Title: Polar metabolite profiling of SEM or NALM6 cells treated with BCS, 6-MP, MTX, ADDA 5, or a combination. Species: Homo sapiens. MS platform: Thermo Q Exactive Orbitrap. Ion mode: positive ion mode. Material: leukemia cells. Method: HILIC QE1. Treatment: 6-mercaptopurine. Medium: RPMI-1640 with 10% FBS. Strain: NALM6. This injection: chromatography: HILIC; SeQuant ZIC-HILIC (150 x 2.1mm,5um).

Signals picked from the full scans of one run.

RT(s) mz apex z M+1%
416 150.066 3.4e5 - -
416 178.108 2.8e5 - -
416 332.060 2.1e5 - -
416 202.108 1.5e5 - -
416 399.102 1.4e5 - -
418 666.131 4.2e5 - -
418 297.134 3.6e5 - -
418 292.066 3.5e5 - -
418 199.071 3.3e5 - -
418 298.093 3.0e5 - -
418 396.198 2.9e5 - -
418 406.070 2.5e5 - -
418 331.044 2.2e5 - -
418 426.096 2.1e5 - -
418 303.118 1.8e5 - -
418 176.055 1.8e5 - -
418 330.129 1.6e5 - -
418 303.049 1.6e5 - -
418 364.123 1.6e5 - -
418 242.113 1.5e5 - -
418 223.092 1.4e5 - -
418 304.102 1.4e5 - -
418 350.107 1.3e5 - -
418 302.086 1.2e5 - -
418 287.123 1.1e5 - -
418 168.069 1.1e5 - -
419 168.076 5.3e5 - -
419 410.082 4.2e5 - -
419 374.118 3.7e5 - -
419 244.190 3.3e5 - -
419 237.108 3.2e5 - -
419 126.055 2.6e5 - -
419 209.003 2.5e5 - -
419 418.145 1.8e5 - -
419 180.086 1.7e5 - -
419 254.120 1.4e5 - -
419 178.159 1.0e5 - -
421 230.113 7.1e5 - -
421 75.055 6.4e5 - -
421 332.108 1.8e5 - -
421 810.598 1.6e5 - -
421 428.384 1.5e5 - -
421 119.081 1.3e5 - -
421 231.030 1.2e5 - -
421 412.389 1.2e5 - -
421 193.090 1.0e5 - -
421 381.171 1.0e5 - -
427 272.087 9.3e5 - -
427 319.124 5.6e5 - -
427 224.066 5.1e5 - -
427 280.102 3.5e5 - -
427 248.124 2.5e5 - -
427 345.103 2.5e5 - -
427 227.102 2.4e5 - -
427 262.103 2.0e5 - -
427 278.026 1.7e5 - -
427 312.082 1.6e5 - -
427 282.117 1.6e5 - -
427 513.146 1.5e5 - -
427 238.082 1.2e5 - -
427 548.228 1.1e5 - -
429 319.076 8.9e5 - -
429 349.076 3.0e5 - -
429 294.069 2.3e5 - -
429 401.214 2.0e5 - -
429 381.039 2.0e5 - -
429 239.148 1.8e5 - -
429 206.056 1.4e5 - -
429 371.058 1.3e5 - -
429 313.150 1.3e5 - -
429 226.070 1.2e5 - -
429 112.087 1.2e5 - -
429 338.043 1.1e5 - -
431 117.066 2.3e5 - -
431 85.076 1.6e5 - -
431 254.077 1.6e5 - -
431 342.082 1.6e5 - -
431 290.097 1.4e5 - -
431 100.039 1.4e5 - -
431 386.118 1.1e5 - -
432 174.087 1.6e5 - -
434 104.070 4.8e5 - -
434 72.081 1.3e5 - -
434 286.055 1.2e5 - -
434 291.051 9.6e4 - -
435 123.079 8.0e5 - -
435 381.053 3.1e5 - -
435 214.032 3.1e5 - -
435 124.096 2.0e5 - -
435 234.077 1.4e5 - -
435 320.080 1.4e5 - -
437 200.183 9.3e4 - -
439 276.195 1.1e5 - -
440 124.124 1.9e5 - -
442 228.061 2.8e5 - -
442 314.097 2.7e5 - -
442 391.134 2.5e5 - -
442 488.150 1.3e5 - -
443 338.098 9.5e5 - -
443 220.081 9.2e5 - -
443 208.081 8.9e5 - -
443 366.132 6.8e5 - -
443 150.076 5.5e5 - -
443 263.087 4.8e5 - -
443 318.081 4.1e5 - -
443 265.102 4.0e5 - -
443 286.103 3.5e5 - -
443 385.135 3.1e5 - -
443 205.191 3.0e5 - -
443 352.123 2.7e5 - -
443 334.075 2.5e5 - -
443 239.139 2.4e5 - -
443 375.198 2.4e5 - -
443 378.102 2.2e5 - -
443 332.145 2.1e5 - -
443 243.061 1.7e5 - -
443 548.228 1.7e5 - -
443 317.047 1.7e5 - -
443 680.478 1.4e5 - -
443 438.060 1.3e5 - -
443 428.384 1.3e5 - -
445 291.068 2.2e5 - -
445 194.117 1.8e5 - -
445 202.180 1.8e5 - -
445 117.102 1.7e5 - -
445 344.108 1.5e5 - -
445 734.567 1.4e5 - -
445 298.053 1.3e5 - -
448 349.123 4.0e5 - -
448 132.059 3.8e5 - -
448 340.077 3.4e5 - -
448 151.050 1.9e5 - -
448 379.134 1.5e5 - -
448 189.984 1.3e5 - -
450 411.120 8.4e5 - -
450 392.118 7.7e5 - -
450 456.070 5.5e5 - -
450 188.055 5.4e5 - -
450 146.044 4.8e5 - -
450 274.091 4.3e5 - -
450 119.089 3.2e5 - -
450 206.066 2.9e5 - -
450 172.152 2.7e5 - -
450 195.061 2.5e5 - -
450 332.095 2.5e5 - -
450 403.098 2.5e5 - -
450 289.054 1.8e5 - -
450 188.091 1.8e5 - -
450 260.087 1.6e5 - -
450 445.177 1.6e5 - -
451 147.028 8.8e5 - -
451 190.034 7.2e5 - -
451 132.086 7.2e5 - -
451 107.065 7.0e5 - -
451 232.042 6.8e5 - -
451 227.065 4.4e5 - -
451 261.071 4.1e5 - -
451 209.076 4.1e5 - -
451 310.111 4.0e5 - -
451 221.113 3.9e5 - -
451 170.044 3.9e5 - -
451 405.113 3.6e5 - -
451 205.081 3.5e5 - -
451 292.113 3.4e5 - -
451 133.062 3.3e5 - -
451 225.071 3.3e5 - -
451 395.046 3.2e5 - -
451 210.060 2.7e5 - -
451 386.119 2.6e5 - -
451 156.076 2.6e5 - -
451 402.114 2.3e5 - -
451 144.029 2.3e5 - -
451 344.058 2.1e5 - -
451 182.044 2.1e5 - -
451 368.108 1.7e5 - -
453 719.056 8.6e5 - -
453 179.040 8.3e5 - -
453 208.045 8.1e5 - -
453 342.044 7.9e5 - -
453 448.050 7.1e5 - -
453 260.076 7.0e5 - -
453 497.059 6.3e5 - -
453 275.075 5.5e5 - -
453 393.050 5.3e5 - -
453 258.082 4.9e5 - -
453 236.076 4.9e5 - -
453 707.074 4.5e5 - -
453 293.086 4.3e5 - -
453 204.050 4.2e5 - -
453 115.050 4.1e5 - -
453 442.059 3.8e5 - -
453 499.215 3.7e5 - -
453 242.066 3.6e5 - -
453 283.049 3.5e5 - -
453 380.118 3.3e5 - -
453 158.044 3.3e5 - -
453 255.058 3.2e5 - -
453 218.065 3.0e5 - -
453 721.054 3.0e5 - -
453 364.134 2.8e5 - -
